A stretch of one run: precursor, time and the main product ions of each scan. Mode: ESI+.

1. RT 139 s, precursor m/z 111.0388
100.030	100
99.013	95
88.021	65
79.018	20

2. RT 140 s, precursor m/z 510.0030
508.252	28
507.826	29
507.502	100
498.498	71
452.924	20
409.865	21
382.919	21
382.780	21
301.850	29
261.923	20

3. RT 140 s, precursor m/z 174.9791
156.970	91
138.960	70
133.920	28
122.018	56
91.051	100

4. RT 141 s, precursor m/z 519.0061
507.501	58
501.979	21
498.485	100
479.134	25
455.840	25
443.954	23
424.494	26
316.908	24
316.225	26
314.859	22

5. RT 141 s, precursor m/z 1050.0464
933.593	10
816.646	9
774.785	16
764.570	8
672.873	9
645.720	10
566.374	9
375.847	14
130.053	11
129.052	100

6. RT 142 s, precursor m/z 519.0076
510.134	36
507.996	51
507.489	100
498.983	29
498.502	49
397.897	37
380.920	30
293.948	30
250.909	42
240.138	29

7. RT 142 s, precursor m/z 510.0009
507.498	100
498.487	22
476.908	19
433.943	18
410.831	19
401.104	19
359.942	20
320.929	21
222.075	17
115.075	20

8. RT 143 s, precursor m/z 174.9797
156.963	59
152.995	65
124.999	52
101.972	100

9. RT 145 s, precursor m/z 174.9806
174.985	100
156.963	14

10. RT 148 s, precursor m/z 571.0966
319.084	2
311.027	2
303.075	3
302.075	15
301.073	100
295.010	2
294.015	3
293.014	19
280.095	1
279.092	5

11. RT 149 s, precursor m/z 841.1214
573.103	3
572.099	4
571.100	13
563.040	3
303.071	5
302.077	14
301.073	100
295.013	3
294.015	7
293.013	37

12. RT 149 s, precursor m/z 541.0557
507.306	1
425.924	1
274.023	1
273.029	13
272.033	11
271.032	100
158.011	2
157.014	2
156.011	24
108.044	3

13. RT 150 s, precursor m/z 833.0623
711.764	12
652.169	9
620.386	9
597.000	9
563.037	19
503.950	9
311.032	12
295.006	8
294.020	27
293.015	100

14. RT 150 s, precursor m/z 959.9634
959.962	100
957.978	8
897.847	4
853.690	4
806.379	6
805.256	4
710.966	4
677.975	6
585.281	5
496.854	6

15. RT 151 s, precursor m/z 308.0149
306.168	74
294.914	100
290.892	61
289.177	62
289.134	69
279.106	40
243.924	38
237.115	78
210.054	66
186.994	86

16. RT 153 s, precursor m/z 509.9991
507.499	100
442.008	25
434.012	25
426.757	27
395.488	26
381.072	29
347.828	26
319.935	32
298.915	37
226.096	32

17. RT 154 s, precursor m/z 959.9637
959.972	100
958.311	7
950.021	5
803.717	5
799.768	8
726.723	8
706.910	9
546.086	6
342.117	6
200.113	9

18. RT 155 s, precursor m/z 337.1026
337.105	100
319.089	10
308.906	11
290.888	5
282.882	3
257.858	13
256.896	3
211.210	5

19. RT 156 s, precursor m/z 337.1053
337.102	100
319.193	4
318.894	6
313.145	5
290.887	3
288.902	10
256.904	7
195.139	7
194.113	11
123.117	8

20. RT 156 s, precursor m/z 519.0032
516.515	14
507.497	100
498.989	15
498.488	56
396.000	17
386.473	18
367.376	19
341.796	15
317.983	15
293.832	14

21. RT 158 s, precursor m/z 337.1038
337.107	100
335.170	6
324.962	5
320.904	10
318.890	8
308.945	4
266.949	8
259.093	9
225.896	9
216.937	6

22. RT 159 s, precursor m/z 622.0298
622.029	100
586.950	7
539.998	15
480.551	5
455.977	5
391.353	5
353.845	10
289.940	7
270.921	5
230.988	5

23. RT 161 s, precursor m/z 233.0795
233.079	100
216.058	6
198.937	3
196.989	5
196.033	4
152.951	4

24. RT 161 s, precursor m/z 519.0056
516.467	10
510.001	11
507.996	10
507.618	9
507.500	100
498.497	20
423.857	9
395.990	9
353.881	10
322.335	11

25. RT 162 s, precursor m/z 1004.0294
944.992	38
943.997	100
866.572	9
812.149	9
770.002	10
752.868	15
655.767	10
620.715	12
483.773	10
84.912	9

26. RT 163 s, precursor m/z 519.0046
516.509	28
508.502	17
508.016	22
507.500	100
498.991	23
451.973	26
343.910	16
253.831	18
236.864	17
204.998	16

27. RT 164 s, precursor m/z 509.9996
507.496	100
505.817	21
498.486	66
496.722	23
456.842	17
446.881	16
371.831	17
314.887	19
285.014	17
274.909	25

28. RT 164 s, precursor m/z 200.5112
198.006	36
190.011	33
186.975	25
185.978	100
184.969	19
167.961	23
156.119	25
156.012	73
140.961	22
108.043	8

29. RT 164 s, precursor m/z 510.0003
508.008	35
507.509	84
498.489	100
451.486	28
443.821	25
325.014	29
285.036	27
243.030	28
160.990	25
136.078	38

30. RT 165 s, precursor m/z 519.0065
519.000	13
507.498	34
502.956	14
498.499	15
486.007	16
482.949	14
433.944	11
312.387	12
292.982	15
233.080	100

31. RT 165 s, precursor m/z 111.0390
88.024	100
87.008	51
79.939	10

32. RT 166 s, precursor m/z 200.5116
198.014	31
192.007	36
189.009	100
185.974	55
169.964	30
167.967	53
157.009	41
156.011	43
108.058	28
108.044	34

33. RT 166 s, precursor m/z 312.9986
313.000	100
295.174	18
293.213	21
284.921	23
275.163	18
266.913	20
264.880	31
210.044	21
156.011	50
149.055	19

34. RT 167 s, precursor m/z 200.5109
187.970	60
169.962	60
163.027	66
159.991	100
153.958	55
134.970	55
84.963	44

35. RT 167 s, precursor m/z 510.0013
507.997	36
507.567	14
507.502	100
498.993	21
498.491	94
444.381	14
395.482	11
284.824	17
229.927	11
228.913	12

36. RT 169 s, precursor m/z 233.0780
233.082	100
216.050	21
215.003	19
211.015	28
204.025	4
190.049	12
174.026	21
161.945	30

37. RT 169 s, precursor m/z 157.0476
157.046	100
142.985	18
133.977	16
116.002	14

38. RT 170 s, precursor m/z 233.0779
233.079	100
216.936	5
214.920	5
201.932	8
196.972	7
190.963	8
172.968	13

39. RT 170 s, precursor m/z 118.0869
118.085	100
115.511	13
102.616	2

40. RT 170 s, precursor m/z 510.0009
508.000	22
507.497	100
501.591	14
499.498	27
498.489	22
395.831	13
343.366	13
247.941	15
157.121	13
108.045	12

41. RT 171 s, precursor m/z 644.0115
644.009	100
611.018	14
603.916	15
571.329	16
530.786	15
496.772	16
486.946	16
434.968	17
359.260	16
322.975	12

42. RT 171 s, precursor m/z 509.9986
507.996	68
507.494	100
499.000	40
498.490	69
451.508	22
426.962	21
415.843	26
351.860	21
321.972	27
321.935	25

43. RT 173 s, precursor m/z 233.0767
233.077	100
215.008	5
205.034	10
201.923	14
195.902	8
172.063	14
146.997	12
97.102	10

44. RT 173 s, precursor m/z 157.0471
157.044	100
139.076	11
133.976	6
107.963	38
102.970	27

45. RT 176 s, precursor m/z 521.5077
517.000	28
513.681	35
508.005	41
507.495	82
498.499	100
463.956	31
460.479	35
413.886	31
389.316	30
277.858	28

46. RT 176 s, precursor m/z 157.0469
157.050	100
150.974	25
139.078	28
139.001	8

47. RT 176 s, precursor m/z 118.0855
118.087	100
102.970	23
82.013	24

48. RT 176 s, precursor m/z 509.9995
509.995	35
507.997	61
507.492	94
498.494	100
462.844	34
453.971	46
342.886	47
321.931	34
312.956	39
150.968	40

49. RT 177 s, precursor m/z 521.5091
509.523	12
507.996	15
507.491	85
498.493	100
496.295	13
484.836	14
451.537	16
321.883	12
303.972	17
281.988	12

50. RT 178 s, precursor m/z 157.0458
157.046	100
146.061	21
106.993	18

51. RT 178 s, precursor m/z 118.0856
118.086	100
100.027	18

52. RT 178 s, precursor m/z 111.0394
108.537	26
107.515	22
100.031	51
99.535	18
98.513	100
90.520	32
88.025	18
81.519	21

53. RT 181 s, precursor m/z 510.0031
507.994	48
507.492	97
498.990	49
498.490	100
494.830	28
449.966	38
366.871	33
291.935	33
288.934	26
256.983	27

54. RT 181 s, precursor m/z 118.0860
118.087	100
100.023	12

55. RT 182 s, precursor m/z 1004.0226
945.001	16
943.991	100
902.024	6
881.981	6
840.756	7
806.747	8
628.742	8
556.562	8
360.928	10
84.083	10

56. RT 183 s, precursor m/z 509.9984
507.494	60
500.997	30
499.506	34
498.497	100
484.301	28
451.293	35
433.942	34
413.941	53
256.888	29
251.020	31

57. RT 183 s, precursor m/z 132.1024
132.105	100
116.994	11
113.966	49
99.011	23
86.096	59

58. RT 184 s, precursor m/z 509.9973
508.003	38
507.501	100
498.989	20
498.661	14
498.502	40
424.481	15
404.477	18
381.393	14
325.957	14
250.947	15

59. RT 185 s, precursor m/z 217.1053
217.103	100
199.998	49
188.976	33
164.944	43

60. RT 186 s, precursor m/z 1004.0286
1001.992	12
944.993	24
943.993	100
836.635	9
813.525	9
784.204	9
542.524	9
504.812	9
486.811	9
380.937	12

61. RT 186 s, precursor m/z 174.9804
174.983	100
158.984	14
158.002	2
157.970	3
156.962	16
138.965	12
130.034	4

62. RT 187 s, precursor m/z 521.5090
507.500	100
498.489	38
497.240	17
489.161	19
472.132	21
455.474	16
444.373	17
395.476	17
330.914	18
302.965	21

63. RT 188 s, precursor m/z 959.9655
959.969	100
958.096	7
893.809	9
838.665	7
828.653	8
789.990	8
751.625	8
722.689	7
525.975	10
499.690	8

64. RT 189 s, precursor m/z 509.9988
508.000	47
507.498	100
498.500	92
464.318	27
461.534	30
452.340	27
404.247	42
341.931	24
188.922	26
150.969	25

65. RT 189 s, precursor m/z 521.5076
512.013	34
509.482	29
507.492	100
498.495	45
460.039	29
452.500	36
351.046	36
339.942	35
232.930	27
194.108	28

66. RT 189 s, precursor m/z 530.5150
512.911	26
507.500	100
498.499	38
480.479	29
461.503	32
414.758	27
404.497	36
360.769	32
353.851	36
247.933	31

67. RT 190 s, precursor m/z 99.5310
97.029	54
97.009	40
88.023	100
80.998	38

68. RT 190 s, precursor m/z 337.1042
337.103	100
335.013	7
318.998	14
314.845	8
311.028	8
301.916	8
297.112	12
290.894	11
273.091	10
255.915	9

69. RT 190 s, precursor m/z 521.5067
512.181	17
507.501	100
498.484	19
386.806	17
377.967	21
369.389	17
337.116	16
241.958	16
232.139	19
230.920	18

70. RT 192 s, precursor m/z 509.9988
508.002	44
507.492	74
499.491	33
498.497	100
419.886	19
410.372	21
391.083	23
342.917	34
243.940	19
229.926	30

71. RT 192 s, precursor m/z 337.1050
337.106	100
335.220	5
335.160	7
321.195	8
320.311	4
319.233	6
298.963	10
265.145	4
162.947	6
153.129	5

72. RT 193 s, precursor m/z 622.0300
622.029	100
605.891	9
540.004	15
525.802	9
374.826	10
368.840	14
331.952	11
321.848	14
247.940	11
170.971	10

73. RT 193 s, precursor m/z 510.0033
508.001	38
507.497	100
499.009	38
446.846	20
400.807	19
348.987	21
290.873	30
279.050	21
168.974	24
95.009	31

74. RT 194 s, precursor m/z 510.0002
508.006	34
507.496	100
501.953	15
498.494	28
471.843	19
453.443	15
442.984	28
433.854	16
356.809	16
229.919	13

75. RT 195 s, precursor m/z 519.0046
516.506	30
509.492	50
508.489	33
507.502	100
499.000	45
498.527	33
498.489	62
459.830	38
427.810	52
257.967	28

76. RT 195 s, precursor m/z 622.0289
622.025	100
601.846	10
591.418	12
540.004	13
522.959	9
504.928	11
492.404	10
470.822	16
442.834	9
329.956	15

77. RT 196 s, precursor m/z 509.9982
510.004	16
507.500	100
507.400	18
489.475	18
480.889	19
464.425	17
456.010	22
285.984	19
263.186	18
211.119	20

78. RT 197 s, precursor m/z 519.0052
519.003	44
508.006	20
507.505	100
498.502	19
482.067	21
480.497	22
418.798	18
350.875	22
291.937	23
183.109	18

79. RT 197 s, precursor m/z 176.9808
176.979	100
159.133	41
158.967	27
132.036	38

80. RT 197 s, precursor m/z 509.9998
508.003	30
507.502	100
498.490	36
460.234	24
451.493	39
395.989	17
347.157	16
337.348	20
254.884	17
236.965	15

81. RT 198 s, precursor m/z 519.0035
516.505	25
508.007	20
507.500	100
498.494	44
461.467	10
440.156	13
395.926	9
352.363	10
339.853	12
186.901	10

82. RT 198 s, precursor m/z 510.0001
507.503	100
498.987	20
498.495	49
494.167	18
493.787	17
480.501	19
453.944	17
451.499	34
441.087	20
320.875	25

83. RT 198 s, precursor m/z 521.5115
517.502	25
516.500	25
511.017	22
507.998	60
507.504	75
499.502	47
498.499	100
451.785	26
424.787	31
324.912	38

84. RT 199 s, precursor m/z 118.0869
118.087	100
118.031	12

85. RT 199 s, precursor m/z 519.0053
516.992	33
516.506	81
510.000	50
507.501	95
506.795	39
498.500	100
480.484	52
478.859	35
455.808	59
326.923	33

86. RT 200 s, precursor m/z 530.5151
527.518	35
524.819	39
507.488	100
506.821	36
501.132	46
498.987	39
493.819	41
454.462	39
378.883	41
307.867	42

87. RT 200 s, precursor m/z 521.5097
517.517	35
510.491	30
507.505	100
498.983	35
498.508	30
497.430	30
490.488	32
451.495	39
441.516	40
295.869	35

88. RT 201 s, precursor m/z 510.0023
507.997	17
507.500	100
498.993	29
498.495	70
480.471	19
413.908	10
377.898	9
360.371	13
247.937	10
168.980	9

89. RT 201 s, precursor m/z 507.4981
507.496	100
498.487	53
460.406	15
433.951	15
432.991	14
403.003	18
379.886	15
368.454	23
359.878	16
267.872	14

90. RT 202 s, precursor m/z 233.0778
233.080	100
229.078	20
215.024	20
209.960	21
204.948	18
199.991	19
186.945	18

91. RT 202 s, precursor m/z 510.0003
507.990	18
507.501	100
498.495	58
433.945	25
395.166	22
375.796	20
356.369	27
339.976	21
301.088	24
247.018	18

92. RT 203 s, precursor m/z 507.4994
507.502	100
498.493	69
451.965	31
442.969	21
442.839	21
436.894	26
436.841	24
373.905	25
362.888	22
312.967	29

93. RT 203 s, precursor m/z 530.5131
508.006	33
507.504	100
498.995	30
498.596	30
498.501	26
453.940	33
342.913	26
330.030	23
284.879	23
263.208	24

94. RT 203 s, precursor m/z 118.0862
118.350	4
118.085	100

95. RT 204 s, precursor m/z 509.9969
507.991	19
507.494	100
498.985	26
498.489	49
481.479	12
451.984	12
433.954	20
407.864	12
397.481	12
311.367	13

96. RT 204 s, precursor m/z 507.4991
507.495	100
498.499	56
454.941	18
435.993	21
402.866	17
339.940	17
318.344	17
312.353	26
250.913	26
175.995	21

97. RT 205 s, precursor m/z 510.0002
507.999	58
507.500	100
498.491	66
451.488	40
434.864	33
431.341	21
431.049	22
367.850	25
302.964	19
201.072	38

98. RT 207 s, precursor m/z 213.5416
202.033	65
195.960	16
194.947	18
193.035	45
171.053	17
170.055	100
161.048	47
156.009	42
108.046	15
92.049	14

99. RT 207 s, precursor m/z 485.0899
387.060	9
385.046	37
367.041	12
352.018	10
334.005	9
312.081	12
311.079	100
270.042	10
245.102	10
173.079	25

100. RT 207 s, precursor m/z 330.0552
330.060	100
320.971	71
319.948	43
312.926	77
311.086	74
310.913	31
281.014	41
245.102	75
232.923	26
220.183	39

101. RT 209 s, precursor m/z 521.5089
507.999	51
507.496	100
498.516	27
433.948	24
394.823	29
387.990	38
376.875	33
301.928	23
206.999	35
168.975	28

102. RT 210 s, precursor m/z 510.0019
507.998	34
507.496	100
498.987	26
498.492	26
476.857	21
452.480	21
381.756	18
333.060	16
283.973	17
124.989	17

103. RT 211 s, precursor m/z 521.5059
516.511	37
508.011	24
507.493	100
503.783	28
498.992	30
498.489	76
450.287	24
414.865	22
362.927	22
321.976	21

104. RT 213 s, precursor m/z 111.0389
100.032	4
99.129	7
99.015	16
88.025	29
79.017	100
74.973	4

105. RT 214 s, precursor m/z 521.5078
520.005	12
509.002	14
507.498	100
498.997	22
498.491	35
488.480	11
396.474	12
364.896	11
342.923	11
307.884	15

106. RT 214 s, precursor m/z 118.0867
118.087	100
107.983	2

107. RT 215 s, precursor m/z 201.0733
201.075	100
194.988	16
184.969	18
177.987	13
165.922	27
159.969	63
112.114	20

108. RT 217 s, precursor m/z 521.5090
507.990	14
507.499	100
498.492	29
485.820	14
451.493	16
433.937	15
388.345	12
309.999	13
252.870	12
190.945	18

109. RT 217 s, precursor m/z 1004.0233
944.983	26
944.155	30
943.987	100
892.095	14
884.956	15
840.709	15
770.173	20
734.663	19
474.829	14
441.269	12

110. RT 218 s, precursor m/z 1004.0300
945.005	20
944.895	8
944.088	12
943.998	100
868.868	9
836.203	9
281.071	8
85.084	13
84.101	12
84.072	15

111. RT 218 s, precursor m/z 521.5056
512.028	18
508.004	27
507.504	100
498.515	26
489.990	20
451.501	21
444.849	15
433.953	30
421.919	21
342.936	20

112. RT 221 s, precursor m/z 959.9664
959.965	100
928.666	9
922.003	6
914.539	5
832.804	5
820.722	8
810.686	7
798.333	7
714.945	6
676.033	11

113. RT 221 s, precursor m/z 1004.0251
946.667	9
945.995	24
944.996	23
943.991	100
879.278	9
814.608	8
721.735	10
568.718	9
460.967	9
165.939	8

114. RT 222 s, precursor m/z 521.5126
507.999	100
507.495	86
498.496	77
485.809	38
445.335	38
386.981	46
386.467	42
351.403	61
341.938	51
321.929	39

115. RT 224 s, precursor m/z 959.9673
959.967	100
958.004	9
942.845	7
941.480	11
866.760	8
851.970	8
846.925	10
812.633	6
609.706	7
274.916	9

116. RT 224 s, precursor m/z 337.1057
337.103	100
329.892	13
324.889	8
320.988	10
311.884	13
302.878	12
293.864	11
279.130	10
272.341	9
115.077	8

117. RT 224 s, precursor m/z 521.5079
519.016	17
516.501	23
512.001	16
508.504	15
507.496	100
498.485	15
491.234	18
410.039	15
395.480	22
95.012	26

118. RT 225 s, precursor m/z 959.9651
959.959	100
958.008	11
955.239	12
924.741	12
906.610	11
840.744	15
792.017	11
764.346	12
700.721	12
507.534	14

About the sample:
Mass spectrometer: maXis
Study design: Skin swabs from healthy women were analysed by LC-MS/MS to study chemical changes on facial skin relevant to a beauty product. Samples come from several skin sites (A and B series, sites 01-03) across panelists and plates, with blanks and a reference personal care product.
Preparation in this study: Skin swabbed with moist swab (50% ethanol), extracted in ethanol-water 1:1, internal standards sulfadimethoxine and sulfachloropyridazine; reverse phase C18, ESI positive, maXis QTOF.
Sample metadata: method: C18 reverse phase, ESI positive, maXis; run type: pooled QC
Title: Shiseido skin samples
